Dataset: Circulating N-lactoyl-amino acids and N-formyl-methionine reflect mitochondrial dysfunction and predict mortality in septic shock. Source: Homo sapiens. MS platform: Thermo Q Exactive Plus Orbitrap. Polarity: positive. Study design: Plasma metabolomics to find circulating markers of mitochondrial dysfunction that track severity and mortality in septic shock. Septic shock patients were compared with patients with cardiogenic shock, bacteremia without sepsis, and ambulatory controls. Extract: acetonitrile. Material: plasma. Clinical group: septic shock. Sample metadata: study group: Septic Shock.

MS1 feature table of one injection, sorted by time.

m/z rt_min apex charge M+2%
543.982 5.77 2.2e5 - -
720.016 5.79 1.1e6 - -
773.498 5.79 9.0e5 - -
616.977 5.79 9.0e5 - -
432.974 5.79 7.7e5 - -
884.022 5.79 7.5e5 2 -
486.488 5.79 7.0e5 - -
650.995 5.79 6.9e5 - -
978.004 5.79 5.8e5 2 -
84.556 5.79 5.5e5 - -
920.465 5.79 5.2e5 - -
78.107 5.79 4.7e5 - -
269.048 5.79 4.7e5 - -
351.030 5.79 4.6e5 - -
966.023 5.79 4.4e5 - -
582.995 5.79 4.0e5 - -
843.521 5.79 3.9e5 - -
868.990 5.79 3.5e5 - -
87.218 5.79 3.4e5 - -
187.023 5.79 3.3e5 - -
617.479 5.79 3.3e5 - -
135.003 5.79 2.9e5 - -
430.103 5.79 2.8e5 - -
439.160 5.79 2.7e5 - -
862.987 5.79 2.3e5 - -
391.997 5.79 2.0e5 - -
524.953 5.79 1.9e5 - -
350.979 5.81 1.1e6 - -
896.002 5.81 1.1e6 - -
638.012 5.81 9.2e5 2 -
785.479 5.81 8.9e5 - -
228.022 5.81 8.6e5 - -
105.028 5.81 8.2e5 - -
336.986 5.81 8.0e5 - -
855.502 5.81 7.8e5 - -
949.485 5.81 7.6e5 2 -
814.500 5.81 6.7e5 2 -
500.991 5.81 6.2e5 - -
908.483 5.81 5.7e5 - -
896.502 5.81 5.4e5 - -
186.980 5.81 3.9e5 - -
927.949 5.81 3.2e5 - -
821.985 5.81 2.4e5 - -
732.498 5.83 1.1e6 2 -
87.977 5.83 8.9e5 - -
867.482 5.83 8.5e5 - -
826.481 5.83 8.5e5 - -
937.004 5.83 7.5e5 2 -
269.149 5.83 6.0e5 - -
104.957 5.83 6.0e5 - -
679.515 5.83 5.8e5 - -
786.985 5.83 3.7e5 - -
514.975 5.83 2.7e5 - -
682.021 5.83 1.7e5 - -
907.983 5.85 1.1e6 - -
354.009 5.85 3.2e5 - -
229.155 5.87 8.1e5 - -
128.948 5.87 8.1e5 - -
568.992 5.87 7.4e5 - -
720.517 5.87 5.7e5 - -
78.107 5.87 4.5e5 - -
611.014 5.88 9.3e5 - -
529.010 5.88 8.6e5 - -
581.992 5.88 8.1e5 - -
269.145 5.88 6.9e5 - -
693.017 5.88 6.6e5 - -
488.009 5.88 5.7e5 - -
251.137 5.88 5.2e5 - -
663.996 5.88 5.2e5 - -
148.080 5.88 5.2e5 - -
371.020 5.88 5.0e5 - -
187.080 5.88 4.6e5 - -
734.018 5.88 3.7e5 - -
929.066 5.88 3.5e5 - -
838.963 5.88 3.1e5 - -
187.013 5.88 3.1e5 - -
938.006 5.88 3.0e5 - -
289.018 5.88 2.5e5 - -
610.495 5.88 2.1e5 - -
556.008 5.88 2.1e5 - -
269.293 5.88 2.0e5 - -
570.012 5.90 1.2e6 2 -
765.062 5.90 1.1e6 - -
625.017 5.90 1.1e6 - -
152.032 5.90 1.0e6 - -
84.044 5.90 1.0e6 - -
207.014 5.90 1.0e6 - -
543.014 5.90 8.3e5 - -
707.020 5.90 7.8e5 - -
652.015 5.90 7.1e5 - -
847.064 5.90 6.8e5 - -
499.989 5.90 5.7e5 - -
789.021 5.90 5.3e5 - -
459.031 5.90 5.1e5 - -
540.992 5.90 5.0e5 - -
523.097 5.90 4.3e5 - -
593.973 5.90 4.1e5 - -
605.100 5.90 3.9e5 - -
377.028 5.90 3.8e5 - -
511.970 5.90 3.5e5 - -
253.015 5.90 3.2e5 - -
775.019 5.90 3.0e5 - -
675.975 5.92 2.6e5 - -
364.047 5.94 5.5e5 - -
446.049 5.94 3.2e5 - -
282.043 5.96 7.0e5 - -
75.444 5.96 6.4e5 - -
422.994 5.96 4.1e5 - -
104.985 5.96 4.1e5 - -
244.954 5.96 3.8e5 - -
478.025 5.96 3.6e5 - -
973.446 5.96 2.9e5 - -
551.004 5.96 2.8e5 - -
879.962 5.96 2.6e5 - -
278.944 5.96 2.5e5 - -
399.033 5.98 1.0e6 - -
109.060 5.98 9.9e5 - -
481.036 5.98 7.2e5 - -
340.991 5.98 7.0e5 - -
105.004 5.98 5.9e5 - -
563.038 5.98 5.7e5 - -
232.017 5.98 5.3e5 - -
396.023 5.98 4.9e5 - -
128.960 5.98 4.7e5 - -
587.000 5.98 4.4e5 - -
645.042 5.98 3.6e5 - -
504.997 5.98 3.3e5 - -
110.071 5.98 2.4e5 - -
269.035 5.98 2.4e5 - -
155.043 6.00 7.0e5 - -
341.031 6.00 6.8e5 - -
133.061 6.00 6.2e5 - -
172.980 6.00 6.0e5 - -
259.028 6.00 5.4e5 - -
257.009 6.00 4.1e5 - -
106.050 6.00 3.8e5 - -
296.066 6.00 3.6e5 - -
362.095 6.02 1.1e6 - -
104.956 6.02 7.7e5 - -
268.849 6.02 5.1e5 - -
564.909 6.02 4.1e5 - -
186.909 6.02 3.7e5 - -
698.416 6.02 3.3e5 - -
423.034 6.02 2.9e5 - -
269.062 6.02 2.8e5 - -
128.904 6.02 2.7e5 - -
587.040 6.02 2.6e5 - -
168.099 6.04 1.0e6 - -
738.917 6.04 1.0e6 - -
128.957 6.04 9.6e5 - -
228.992 6.04 7.9e5 - -
250.102 6.04 7.4e5 - -
645.434 6.04 5.6e5 - -
528.053 6.04 2.8e5 - -
874.403 6.04 2.7e5 - -
882.955 6.04 2.5e5 - -
505.036 6.04 2.5e5 - -
745.623 6.04 2.4e5 - -
266.923 6.04 2.4e5 - -
952.939 6.04 2.3e5 - -
80.948 6.04 1.6e5 - -
518.966 6.06 1.1e6 - -
128.949 6.06 1.1e6 - -
130.958 6.06 9.8e5 - -
686.436 6.06 7.0e5 - -
460.924 6.06 6.5e5 - -
140.068 6.06 4.2e5 - -
318.900 6.06 3.3e5 - -
272.957 6.06 3.1e5 - -
692.854 6.06 2.2e5 - -
187.032 6.06 1.6e5 - -
615.912 6.08 9.8e5 - -
656.913 6.08 9.8e5 2 -
791.899 6.08 6.9e5 - -
627.892 6.08 6.8e5 - -
803.879 6.08 2.9e5 - -
451.906 6.08 2.7e5 - -
410.904 6.08 2.7e5 - -
510.936 6.08 2.7e5 - -
856.861 6.08 2.6e5 - -
126.091 6.08 1.4e5 - -
574.910 6.09 1.2e6 - -
668.894 6.09 1.1e6 - -
533.909 6.09 1.1e6 - -
586.891 6.09 8.9e5 - -
274.910 6.09 8.6e5 - -
646.912 6.09 5.6e5 - -
709.895 6.09 5.4e5 - -
214.006 6.09 4.8e5 - -
384.073 6.09 4.5e5 - -
996.907 6.09 4.1e5 - -
844.879 6.09 3.3e5 - -
105.008 6.09 3.2e5 - -
639.873 6.09 3.0e5 - -
296.918 6.09 2.8e5 - -
493.409 6.09 2.4e5 - -
751.398 6.09 2.3e5 - -
610.852 6.09 2.0e5 - -
534.410 6.09 1.9e5 - -
750.897 6.11 1.1e6 - -
